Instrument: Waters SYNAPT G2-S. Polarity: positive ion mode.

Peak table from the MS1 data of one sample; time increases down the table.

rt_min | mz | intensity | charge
8.67 | 486.502 | 1.1e3 | 1
8.67 | 356.133 | 1.0e3 | -
8.67 | 284.331 | 1.0e3 | 1
8.67 | 279.133 | 9.3e2 | -
8.67 | 368.179 | 7.5e2 | -
8.67 | 286.139 | 7.0e2 | -
8.67 | 315.084 | 6.3e2 | -
8.67 | 353.156 | 6.0e2 | -
8.67 | 198.075 | 5.6e2 | -
8.67 | 246.181 | 5.2e2 | -
8.67 | 339.151 | 4.7e2 | -
8.67 | 836.232 | 4.6e2 | -
8.67 | 180.102 | 3.9e2 | -
8.67 | 147.113 | 3.8e2 | -
8.68 | 305.303 | 1.8e3 | -
8.68 | 126.055 | 1.6e3 | -
8.68 | 215.139 | 9.3e2 | -
8.68 | 204.087 | 6.5e2 | -
8.68 | 130.050 | 6.3e2 | -
8.68 | 246.097 | 6.0e2 | -
8.68 | 243.134 | 5.6e2 | -
8.68 | 342.164 | 4.7e2 | -
8.68 | 320.033 | 4.6e2 | -
8.68 | 382.195 | 4.3e2 | -
8.68 | 625.296 | 4.3e2 | 1
8.68 | 235.020 | 4.0e2 | -
8.68 | 336.164 | 3.7e2 | -
8.70 | 226.070 | 1.9e3 | -
8.70 | 401.119 | 6.1e2 | -
8.70 | 242.101 | 4.3e2 | -
8.72 | 338.144 | 1.6e3 | -
8.72 | 236.149 | 1.1e3 | -
8.72 | 543.238 | 6.4e2 | -
8.72 | 292.102 | 6.2e2 | -
8.72 | 288.118 | 5.4e2 | -
8.72 | 244.094 | 3.9e2 | -
8.74 | 342.118 | 1.8e3 | -
8.74 | 130.086 | 9.8e2 | -
8.74 | 213.048 | 5.9e2 | -
8.74 | 212.092 | 5.5e2 | -
8.74 | 256.118 | 5.3e2 | -
8.74 | 259.165 | 5.1e2 | -
8.74 | 338.087 | 4.6e2 | -
8.74 | 612.180 | 3.9e2 | -
8.75 | 319.149 | 1.8e3 | -
8.75 | 299.149 | 1.6e3 | -
8.75 | 365.104 | 9.8e2 | -
8.75 | 368.182 | 7.1e2 | -
8.75 | 258.110 | 5.3e2 | -
8.75 | 173.055 | 5.2e2 | -
8.75 | 396.213 | 4.6e2 | -
8.75 | 284.160 | 4.3e2 | -
8.75 | 353.171 | 4.2e2 | -
8.75 | 192.070 | 3.9e2 | -
8.75 | 290.157 | 3.8e2 | -
8.77 | 334.337 | 1.3e3 | -
8.77 | 240.268 | 1.1e3 | -
8.77 | 243.097 | 1.1e3 | -
8.77 | 156.065 | 8.3e2 | -
8.77 | 253.155 | 5.3e2 | -
8.77 | 388.391 | 4.6e2 | -
8.79 | 832.238 | 1.9e3 | -
8.79 | 275.135 | 8.1e2 | -
8.79 | 289.151 | 7.9e2 | -
8.79 | 225.123 | 7.0e2 | -
8.79 | 379.181 | 6.8e2 | -
8.79 | 514.081 | 6.2e2 | -
8.79 | 273.144 | 5.4e2 | -
8.79 | 106.049 | 5.3e2 | -
8.79 | 219.097 | 5.2e2 | -
8.79 | 260.077 | 5.2e2 | -
8.79 | 256.092 | 5.0e2 | -
8.79 | 252.170 | 4.7e2 | -
8.79 | 384.091 | 4.6e2 | -
8.79 | 240.232 | 4.0e2 | -
8.81 | 514.533 | 1.5e3 | 1
8.81 | 228.098 | 9.6e2 | -
8.81 | 237.160 | 8.8e2 | -
8.81 | 353.154 | 5.9e2 | -
8.81 | 284.083 | 5.7e2 | -
8.81 | 213.123 | 5.6e2 | -
8.81 | 298.102 | 5.5e2 | -
8.81 | 310.167 | 5.2e2 | -
8.81 | 322.149 | 4.9e2 | -
8.81 | 553.258 | 4.0e2 | -
8.82 | 274.103 | 1.7e3 | -
8.82 | 231.097 | 1.6e3 | -
8.82 | 458.471 | 1.5e3 | 1
8.82 | 504.191 | 1.3e3 | 1
8.82 | 617.139 | 6.5e2 | -
8.82 | 278.088 | 4.6e2 | -
8.84 | 522.203 | 1.3e3 | -
8.84 | 217.082 | 1.3e3 | -
8.84 | 278.123 | 9.7e2 | -
8.84 | 144.066 | 7.9e2 | -
8.84 | 235.092 | 6.6e2 | -
8.84 | 310.171 | 5.3e2 | -
8.84 | 262.102 | 5.3e2 | -
8.84 | 277.139 | 4.7e2 | -
8.86 | 259.129 | 8.7e2 | 1
8.86 | 835.238 | 7.6e2 | -
8.86 | 610.283 | 7.3e2 | 1
8.86 | 347.156 | 6.9e2 | -
8.86 | 354.138 | 5.7e2 | -
8.86 | 128.070 | 4.6e2 | -
8.86 | 289.147 | 4.0e2 | -
8.87 | 254.077 | 1.5e3 | -
8.87 | 487.163 | 1.3e3 | 1
8.87 | 253.092 | 1.3e3 | -
8.87 | 127.039 | 1.2e3 | -
8.87 | 342.140 | 8.8e2 | -
8.87 | 138.055 | 7.4e2 | -
8.87 | 156.077 | 6.0e2 | -
8.87 | 303.070 | 5.3e2 | -
8.87 | 288.167 | 4.9e2 | -
8.87 | 289.091 | 4.5e2 | -
8.90 | 133.097 | 1.8e3 | -
8.90 | 151.983 | 1.4e3 | -
8.90 | 115.086 | 9.7e2 | -
8.90 | 254.150 | 9.5e2 | -
8.90 | 505.175 | 7.2e2 | 1
8.90 | 114.066 | 7.0e2 | -
8.90 | 158.092 | 5.6e2 | -
8.90 | 225.089 | 5.6e2 | -
8.90 | 122.026 | 5.4e2 | -
8.90 | 745.198 | 5.2e2 | -
8.90 | 568.149 | 5.1e2 | -
8.90 | 206.066 | 4.4e2 | -
8.90 | 228.170 | 3.9e2 | -
8.90 | 847.291 | 3.8e2 | -
8.92 | 284.079 | 7.9e2 | -
8.92 | 278.085 | 4.2e2 | -
8.92 | 259.140 | 4.0e2 | -
8.94 | 225.086 | 5.7e2 | -
8.94 | 677.186 | 5.7e2 | -
8.94 | 122.027 | 5.2e2 | -
8.95 | 515.140 | 4.8e2 | -
8.97 | 522.200 | 1.8e3 | -
8.99 | 752.186 | 4.9e2 | 1
8.99 | 505.171 | 4.1e2 | -
9.01 | 260.088 | 5.8e2 | -
9.02 | 364.062 | 8.6e2 | -
9.02 | 615.101 | 4.5e2 | -
9.04 | 230.995 | 6.8e2 | -
9.04 | 365.011 | 6.3e2 | -
9.04 | 374.128 | 6.1e2 | -
9.04 | 672.595 | 4.2e2 | 1
9.04 | 787.586 | 4.1e2 | -
9.04 | 366.908 | 4.0e2 | -
9.04 | 730.091 | 3.9e2 | -
9.04 | 593.500 | 3.8e2 | -
9.06 | 765.491 | 1.8e3 | 1
9.06 | 133.028 | 1.8e3 | -
9.06 | 535.504 | 1.8e3 | 1
9.06 | 575.976 | 6.7e2 | -
9.06 | 460.981 | 6.6e2 | -
9.06 | 690.967 | 5.5e2 | -
9.06 | 712.949 | 5.1e2 | -
9.07 | 259.128 | 7.4e2 | -
9.07 | 708.492 | 4.4e2 | -
9.07 | 348.068 | 4.1e2 | -
9.07 | 481.903 | 3.7e2 | -
9.09 | 250.018 | 4.8e2 | -
9.09 | 161.970 | 4.6e2 | -
9.11 | 177.948 | 5.5e2 | -
9.11 | 362.367 | 4.3e2 | -
9.13 | 728.922 | 4.8e2 | -
9.13 | 120.011 | 4.1e2 | -
9.17 | 335.073 | 1.1e3 | -
9.17 | 486.502 | 8.9e2 | -
9.17 | 363.166 | 7.0e2 | -
9.17 | 192.050 | 6.3e2 | -
9.17 | 173.021 | 6.2e2 | -
9.17 | 294.958 | 4.4e2 | -
9.19 | 295.149 | 1.5e3 | -
9.19 | 112.051 | 7.0e2 | -
9.19 | 106.050 | 6.0e2 | -
9.19 | 175.071 | 5.1e2 | -
9.19 | 136.922 | 4.4e2 | -
9.19 | 261.036 | 4.1e2 | -
9.21 | 221.077 | 1.4e3 | 1
9.21 | 130.050 | 1.3e3 | -
9.21 | 203.066 | 1.3e3 | -
9.21 | 243.059 | 5.1e2 | -
9.21 | 252.964 | 4.1e2 | -
9.21 | 136.921 | 3.8e2 | -
9.22 | 284.331 | 1.1e3 | -
9.22 | 273.120 | 5.8e2 | -
9.24 | 206.045 | 9.4e2 | -
9.26 | 289.150 | 7.3e2 | -
9.26 | 284.086 | 5.5e2 | -
9.26 | 545.115 | 4.8e2 | -
9.26 | 163.060 | 4.8e2 | -
9.26 | 333.165 | 4.0e2 | -
9.27 | 328.125 | 8.1e2 | -
9.27 | 270.067 | 4.4e2 | -
9.27 | 408.052 | 4.0e2 | -
9.29 | 458.471 | 1.6e3 | -
9.29 | 364.062 | 1.4e3 | -
9.29 | 260.087 | 1.3e3 | -
9.29 | 236.149 | 1.1e3 | -
9.29 | 279.155 | 9.8e2 | -
9.29 | 275.159 | 8.2e2 | 1
9.29 | 268.299 | 7.6e2 | -
9.29 | 515.537 | 6.8e2 | -
9.29 | 144.102 | 6.0e2 | -
9.29 | 133.061 | 5.3e2 | -
9.29 | 128.070 | 5.1e2 | -
9.29 | 227.110 | 5.1e2 | -
9.29 | 279.093 | 4.7e2 | -
9.29 | 426.062 | 4.4e2 | -
9.29 | 114.066 | 4.0e2 | -
9.29 | 211.070 | 3.9e2 | -
9.29 | 487.505 | 3.9e2 | -
9.29 | 185.056 | 3.8e2 | -
9.31 | 255.134 | 1.8e3 | 1
9.31 | 298.097 | 1.8e3 | -
9.31 | 116.070 | 1.5e3 | -
9.31 | 240.268 | 1.2e3 | -
9.31 | 124.024 | 9.4e2 | -
9.31 | 362.369 | 8.5e2 | -
9.31 | 136.062 | 7.8e2 | -
9.31 | 138.055 | 7.4e2 | -
9.31 | 337.172 | 7.1e2 | -
9.31 | 237.159 | 5.7e2 | -
9.31 | 158.092 | 5.2e2 | -
9.33 | 685.201 | 1.8e3 | -
9.33 | 126.055 | 1.4e3 | -
9.33 | 267.134 | 1.3e3 | -
9.33 | 156.066 | 7.5e2 | -
9.33 | 124.087 | 7.2e2 | -
9.33 | 238.155 | 6.4e2 | -
9.33 | 172.108 | 5.8e2 | -
9.33 | 256.116 | 5.4e2 | -
9.33 | 110.060 | 4.9e2 | -
9.33 | 295.092 | 4.8e2 | -
9.33 | 365.104 | 4.0e2 | -
9.34 | 180.102 | 1.7e3 | 1
9.34 | 412.123 | 1.5e3 | 1
9.34 | 334.337 | 1.1e3 | -
9.34 | 426.139 | 1.0e3 | -
9.34 | 253.154 | 4.5e2 | -
9.34 | 293.171 | 4.4e2 | -
9.34 | 204.087 | 3.8e2 | -
9.36 | 112.050 | 1.3e3 | -
9.36 | 287.134 | 1.3e3 | 1
9.36 | 319.124 | 7.1e2 | -
9.36 | 170.092 | 5.1e2 | -
9.36 | 227.111 | 5.0e2 | -
9.36 | 399.163 | 4.5e2 | -
9.36 | 315.082 | 3.9e2 | -
9.36 | 487.159 | 3.7e2 | -
9.38 | 262.104 | 6.8e2 | -
9.38 | 247.105 | 6.3e2 | -
9.38 | 245.057 | 4.4e2 | -
9.38 | 283.128 | 4.3e2 | -
9.38 | 313.138 | 3.8e2 | -
9.39 | 234.908 | 5.5e2 | -
9.39 | 160.060 | 5.1e2 | -
9.39 | 231.062 | 4.6e2 | -
9.39 | 438.074 | 4.6e2 | -
9.39 | 257.059 | 4.5e2 | -
9.41 | 206.044 | 6.9e2 | -
9.41 | 303.066 | 5.5e2 | -
9.41 | 142.050 | 5.2e2 | -
9.41 | 316.906 | 4.2e2 | -
9.41 | 264.054 | 3.8e2 | -
9.44 | 210.112 | 1.1e3 | -
9.44 | 459.474 | 5.9e2 | -
9.44 | 836.238 | 4.9e2 | -
9.44 | 218.930 | 4.7e2 | -
9.44 | 250.037 | 4.4e2 | -
9.44 | 489.111 | 4.0e2 | -
9.46 | 540.166 | 5.2e2 | -
9.47 | 182.081 | 1.4e3 | -
9.47 | 358.113 | 1.2e3 | -
9.47 | 248.113 | 7.4e2 | -
9.47 | 380.094 | 4.0e2 | -
9.47 | 211.108 | 3.9e2 | -
9.47 | 184.060 | 3.8e2 | -
9.47 | 213.123 | 3.7e2 | -
9.49 | 410.164 | 1.9e3 | 1
9.49 | 837.293 | 1.6e3 | 1
9.49 | 834.245 | 9.8e2 | -
9.49 | 304.163 | 6.1e2 | -
9.51 | 241.116 | 4.1e2 | -
9.53 | 268.164 | 1.2e3 | -
9.53 | 208.169 | 4.7e2 | -
9.54 | 292.158 | 6.6e2 | -
9.54 | 290.145 | 4.8e2 | -
9.54 | 251.161 | 4.7e2 | -
9.54 | 762.218 | 4.3e2 | -
9.56 | 152.056 | 1.1e3 | -
9.56 | 249.145 | 1.0e3 | -
9.56 | 189.135 | 8.0e2 | -
9.56 | 273.144 | 7.3e2 | -
9.56 | 610.193 | 6.5e2 | -
9.56 | 749.280 | 4.6e2 | -
9.56 | 406.171 | 4.0e2 | -
9.58 | 305.145 | 4.7e2 | -
9.58 | 355.068 | 4.7e2 | -
9.58 | 425.239 | 4.6e2 | -
9.58 | 137.046 | 4.5e2 | -
9.58 | 533.217 | 4.4e2 | -
9.58 | 162.112 | 3.8e2 | -
9.59 | 284.025 | 4.5e2 | -
9.59 | 277.140 | 4.0e2 | -
9.61 | 308.097 | 1.2e3 | -
9.61 | 672.195 | 1.2e3 | 1
9.61 | 688.168 | 1.2e3 | -
9.61 | 268.166 | 8.0e2 | -
9.61 | 527.130 | 4.7e2 | -
9.61 | 197.044 | 4.6e2 | -
9.61 | 167.034 | 4.6e2 | -
9.61 | 164.091 | 3.8e2 | -
9.63 | 289.048 | 1.0e3 | -
9.63 | 243.042 | 9.0e2 | -
9.63 | 307.059 | 5.9e2 | -
9.63 | 283.139 | 5.9e2 | -
9.63 | 214.016 | 4.9e2 | -
9.63 | 271.039 | 4.0e2 | -
9.65 | 819.284 | 9.1e2 | 1
9.65 | 146.046 | 7.1e2 | -
9.65 | 264.053 | 5.3e2 | -
9.65 | 200.038 | 5.1e2 | -
9.65 | 836.232 | 4.9e2 | 1
9.66 | 186.022 | 1.6e3 | -
9.66 | 250.038 | 1.2e3 | 1
9.66 | 348.139 | 8.0e2 | -
9.66 | 128.034 | 6.8e2 | -
9.66 | 249.084 | 6.3e2 | -
9.66 | 349.137 | 5.2e2 | -
9.66 | 204.032 | 4.7e2 | -
9.68 | 833.239 | 1.6e3 | -
9.68 | 526.125 | 1.3e3 | -
9.68 | 208.170 | 4.1e2 | -
9.71 | 316.907 | 8.4e2 | -
9.71 | 280.965 | 8.3e2 | -
9.71 | 289.150 | 7.7e2 | -
9.71 | 332.884 | 6.1e2 | -
9.71 | 416.861 | 5.3e2 | -
9.71 | 245.112 | 4.5e2 | -
9.71 | 319.065 | 4.1e2 | -
9.73 | 280.963 | 9.8e2 | -
9.73 | 199.108 | 7.7e2 | -
9.73 | 394.073 | 7.5e2 | -
9.73 | 687.200 | 6.9e2 | -
9.73 | 491.086 | 5.7e2 | -
9.73 | 170.081 | 4.7e2 | -
9.73 | 216.134 | 4.0e2 | -
9.73 | 298.052 | 4.0e2 | -
9.73 | 284.121 | 3.9e2 | -
9.73 | 244.128 | 3.8e2 | -
9.74 | 296.097 | 8.4e2 | -
9.74 | 313.017 | 5.8e2 | -
9.76 | 238.038 | 1.1e3 | -
9.76 | 386.987 | 9.7e2 | -
9.76 | 212.970 | 3.8e2 | -
9.78 | 686.200 | 1.4e3 | -
9.78 | 834.237 | 1.4e3 | -
9.78 | 534.094 | 9.7e2 | -
9.78 | 192.050 | 7.2e2 | -
9.78 | 408.923 | 4.7e2 | -
9.78 | 202.017 | 3.9e2 | -
9.79 | 341.047 | 1.7e3 | -
9.79 | 534.098 | 9.3e2 | -
9.79 | 576.756 | 7.9e2 | 2
9.79 | 310.947 | 5.2e2 | -
9.79 | 687.194 | 5.0e2 | 1
9.79 | 130.050 | 4.2e2 | -
9.85 | 491.086 | 1.2e3 | -
9.85 | 507.060 | 1.1e3 | -
9.85 | 394.073 | 6.8e2 | -
9.88 | 147.113 | 1.0e3 | -
9.88 | 210.112 | 6.1e2 | -
9.88 | 219.134 | 5.5e2 | -
9.90 | 276.155 | 1.3e3 | 1
9.90 | 234.908 | 6.2e2 | -
9.90 | 256.115 | 5.0e2 | -
9.91 | 197.139 | 4.9e2 | -
9.93 | 255.135 | 6.8e2 | -
9.93 | 218.930 | 5.8e2 | -
9.93 | 235.129 | 3.9e2 | -
9.93 | 290.134 | 3.8e2 | -
9.95 | 410.956 | 1.4e3 | -
9.95 | 177.958 | 4.3e2 | -
9.95 | 176.122 | 4.2e2 | -
9.95 | 239.139 | 4.0e2 | -
9.98 | 314.977 | 1.4e3 | -
9.98 | 140.002 | 1.1e3 | -
9.98 | 240.987 | 6.8e2 | -
9.98 | 294.970 | 6.4e2 | -
9.98 | 350.930 | 6.2e2 | -
9.99 | 361.007 | 1.9e3 | -
9.99 | 168.980 | 1.3e3 | -
9.99 | 750.957 | 1.2e3 | -
9.99 | 655.975 | 1.2e3 | -
9.99 | 445.477 | 1.1e3 | -
9.99 | 326.994 | 9.6e2 | -
9.99 | 386.986 | 9.5e2 | -
